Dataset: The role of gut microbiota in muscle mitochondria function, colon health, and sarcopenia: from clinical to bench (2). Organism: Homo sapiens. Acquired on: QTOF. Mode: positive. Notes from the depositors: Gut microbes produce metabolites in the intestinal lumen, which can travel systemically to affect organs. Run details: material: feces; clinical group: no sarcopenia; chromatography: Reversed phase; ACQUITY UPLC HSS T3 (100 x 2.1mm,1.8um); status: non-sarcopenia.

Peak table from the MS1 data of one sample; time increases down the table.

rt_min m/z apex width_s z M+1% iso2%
8.90 296.258 2.7e2 2 - - -
8.92 279.232 1.3e3 71 - - -
8.93 158.964 2.9e2 11 - - -
8.94 181.123 3.6e2 11 - - -
8.96 415.246 6.4e2 3 - - -
8.96 89.060 2.9e2 9 - - -
8.98 301.252 1.3e3 4 - - -
8.98 426.356 6.4e2 13 - - -
8.98 480.308 4.3e2 5 - - -
9.00 321.241 1.1e3 6 - - -
9.00 298.246 3.5e2 2 - - -
9.01 407.277 1.2e3 7 - - -
9.01 405.239 7.4e2 7 - - -
9.01 425.339 5.1e2 14 - - -
9.02 331.263 3.3e2 5 - - -
9.03 438.298 3.5e2 2 - - -
9.03 526.431 2.6e2 2 - - -
9.03 457.277 4.8e2 21 - - -
9.04 283.242 3.4e2 3 - - -
9.05 361.273 3.6e2 3 - - -
9.05 435.251 3.3e2 2 - - -
9.06 427.357 6.6e2 4 - - -
9.06 452.321 5.9e2 15 - - -
9.08 937.013 5.9e2 3 2 106 -
9.08 926.022 3.3e2 3 2 90 -
9.08 89.060 2.4e2 8 - - -
9.12 415.245 4.8e2 2 - - -
9.13 320.228 2.6e2 5 - - -
9.14 374.363 2.6e2 4 - - -
9.15 499.374 2.5e2 2 - - -
9.17 435.271 1.4e3 3 1 24 -
9.17 80.948 4.5e2 32 - - -
9.18 620.435 3.4e2 3 - - -
9.18 420.279 3.3e2 2 - - -
9.18 570.916 2.9e2 3 - - -
9.18 158.964 4.3e2 11 - - -
9.18 94.041 4.1e2 17 - - -
9.18 186.119 3.4e2 8 - - -
9.23 532.383 4.2e2 2 - - -
9.25 443.351 7.6e2 6 - - -
9.25 390.270 4.8e2 3 - - -
9.25 351.215 3.0e2 4 - - -
9.26 501.355 1.5e3 4 1 32 -
9.26 405.260 4.4e2 4 - - -
9.26 425.340 4.3e2 7 - - -
9.26 439.245 3.6e2 2 - - -
9.27 359.294 5.1e2 3 - - -
9.27 529.349 4.5e2 3 - - -
9.27 378.298 4.1e2 2 - - -
9.27 356.316 3.7e2 2 - - -
9.27 320.228 3.3e2 8 - - -
9.28 503.334 6.5e2 4 - - -
9.28 477.318 4.1e2 2 - - -
9.28 505.347 2.8e2 2 - - -
9.28 531.364 4.5e2 3 - - -
9.28 575.391 4.5e2 3 - - -
9.28 517.311 3.1e2 2 - - -
9.30 205.143 9.0e2 83 - - -
9.30 499.374 3.3e2 2 - - -
9.30 318.250 3.2e2 3 - - -
9.30 570.916 2.4e2 9 - - -
9.32 395.278 8.4e2 5 - - -
9.32 281.173 3.2e2 3 - - -
9.33 739.306 5.1e2 3 - - -
9.33 655.249 4.9e2 3 - - -
9.33 262.981 3.9e2 6 - - -
9.35 453.320 6.9e2 3 - - -
9.35 532.336 6.4e2 5 - - -
9.35 158.964 4.1e2 22 - - -
9.38 142.976 4.2e2 11 - - -
9.38 497.323 4.4e2 3 - - -
9.38 482.405 2.4e2 6 - - -
9.39 104.993 1.0e3 25 - - -
9.39 163.133 5.7e2 82 - - -
9.43 317.248 1.6e3 4 1 29 -
9.45 411.321 4.4e2 3 - - -
9.46 391.224 7.6e2 4 - - -
9.47 223.169 7.3e2 5 - - -
9.47 94.041 3.7e2 10 - - -
9.47 439.356 4.2e2 2 - - -
9.49 229.141 3.7e2 48 - - -
9.49 320.228 2.5e2 4 - - -
9.52 395.279 4.8e2 2 - - -
9.52 501.354 3.1e2 4 - - -
9.53 333.203 3.1e2 15 - - -
9.56 301.141 1.1e3 4 - - -
9.56 279.159 7.1e2 5 - - -
9.56 351.215 2.7e2 4 - - -
9.57 653.234 6.5e2 3 - - -
9.57 631.252 6.1e2 3 - - -
9.57 80.948 4.3e2 24 - - -
9.57 386.290 3.1e2 2 - - -
9.58 441.261 1.2e3 3 - - -
9.58 419.278 5.5e2 3 - - -
9.59 149.023 7.4e2 5 - - -
9.60 207.159 3.2e2 29 - - -
9.61 499.375 6.1e2 4 - - -
9.61 452.321 3.1e2 7 - - -
9.62 107.967 7.3e2 25 - - -
9.62 570.916 3.1e2 7 - - -
9.62 369.263 5.3e2 3 - - -
9.63 351.252 6.1e2 3 - - -
9.63 601.241 5.7e2 4 - - -
9.63 623.223 5.3e2 4 - - -
9.65 337.235 3.1e2 5 - - -
9.65 94.041 3.0e2 3 - - -
9.68 616.410 3.1e2 3 - - -
9.69 618.426 6.2e2 4 - - -
9.70 153.127 6.0e2 3 - - -
9.70 749.291 3.0e2 2 - - -
9.72 505.349 1.2e3 6 - - -
9.72 533.380 4.5e2 5 - - -
9.72 531.365 1.0e3 5 1 43 -
9.72 709.297 7.9e2 4 - - -
9.72 501.317 3.3e2 3 - - -
9.73 557.380 7.0e2 7 - - -
9.73 485.323 3.3e2 4 - - -
9.74 775.583 1.6e3 2 1 48 -
9.74 529.349 5.7e2 6 - - -
9.74 560.369 4.8e2 3 - - -
9.74 341.283 4.2e2 2 - - -
9.74 537.167 3.4e2 2 - - -
9.75 521.193 8.1e2 3 - - -
9.75 697.535 7.9e2 4 1 43 -
9.75 532.336 3.9e2 3 - - -
9.75 324.290 3.6e2 2 - - -
9.76 547.356 3.3e2 3 - - -
9.76 603.421 2.7e2 4 - - -
9.76 459.308 2.4e2 3 - - -
9.77 575.390 4.4e2 5 - - -
9.77 559.396 3.4e2 4 - - -
9.77 503.334 1.6e3 6 1 24 -
9.77 577.405 3.3e2 6 - - -
9.78 463.341 3.4e2 5 - - -
9.79 613.202 5.1e2 2 - - -
9.79 487.339 2.7e2 2 - - -
9.80 205.143 8.6e2 40 - - -
9.80 749.291 6.6e2 3 - - -
9.80 591.222 5.5e2 2 - - -
9.80 473.287 3.7e2 2 - - -
9.81 203.034 5.0e2 3 - - -
9.82 80.948 4.2e2 32 - - -
9.82 89.060 3.1e2 3 - - -
9.82 319.224 5.2e2 16 - - -
9.83 405.263 4.4e2 5 - - -
9.83 482.405 2.8e2 6 - - -
9.84 345.237 1.3e3 3 - - -
9.84 295.227 3.0e2 6 - - -
9.85 283.263 1.3e3 4 - - -
9.86 419.276 1.1e3 7 - - -
9.86 333.202 2.8e2 4 - - -
9.87 163.133 5.4e2 46 - - -
9.87 414.321 5.2e2 7 - - -
9.87 319.263 4.5e2 5 - - -
9.87 553.279 5.2e2 3 - - -
9.87 158.964 3.1e2 8 - - -
9.88 529.889 5.8e2 145 - - -
9.88 389.266 5.3e2 6 - - -
9.88 293.210 2.9e2 3 - - -
9.88 335.219 2.8e2 5 - - -
9.89 620.317 4.0e2 2 - - -
9.91 454.388 4.5e2 7 - - -
9.91 471.307 4.5e2 2 - - -
9.92 351.250 1.1e3 4 - - -
9.92 637.239 9.9e2 3 - - -
9.92 457.291 6.9e2 4 - - -
9.92 505.348 4.0e2 7 - - -
9.92 557.378 3.3e2 2 - - -
9.92 618.426 3.2e2 2 - - -
9.92 311.258 1.4e3 3 1 31 -
9.93 324.290 8.7e2 3 - - -
9.93 94.041 5.0e2 20 - - -
9.94 570.458 2.6e2 6 - - -
9.95 732.545 2.5e2 3 - - -
9.96 592.323 7.1e2 4 1 36 -
9.96 727.309 5.4e2 3 - - -
9.96 305.245 4.7e2 38 - - -
9.97 688.519 4.7e2 7 - - -
9.97 229.141 3.6e2 15 - - -
9.97 552.271 3.4e2 2 - - -
9.97 207.159 3.0e2 9 - - -
9.97 553.280 1.1e3 3 1 36 -
9.97 158.964 4.0e2 23 - - -
9.98 427.245 8.4e2 4 - - -
9.98 104.993 5.8e2 29 - - -
9.99 409.273 3.1e2 2 - - -
9.99 482.404 2.6e2 10 - - -
10.03 644.493 8.1e2 7 - - -
10.03 765.266 6.8e2 3 - - -
10.03 601.470 4.2e2 7 - - -
10.03 81.070 3.1e2 3 - - -
10.04 215.035 6.5e2 3 - - -
10.05 135.117 1.1e3 4 - - -
10.06 600.467 1.2e3 7 - - -
10.06 605.423 3.1e2 4 - - -
10.08 281.247 7.5e2 3 - - -
10.08 299.258 5.9e2 3 - - -
10.08 531.365 3.8e2 17 - - -
10.09 556.441 1.6e3 7 1 28 -
10.09 343.222 8.5e2 3 - - -
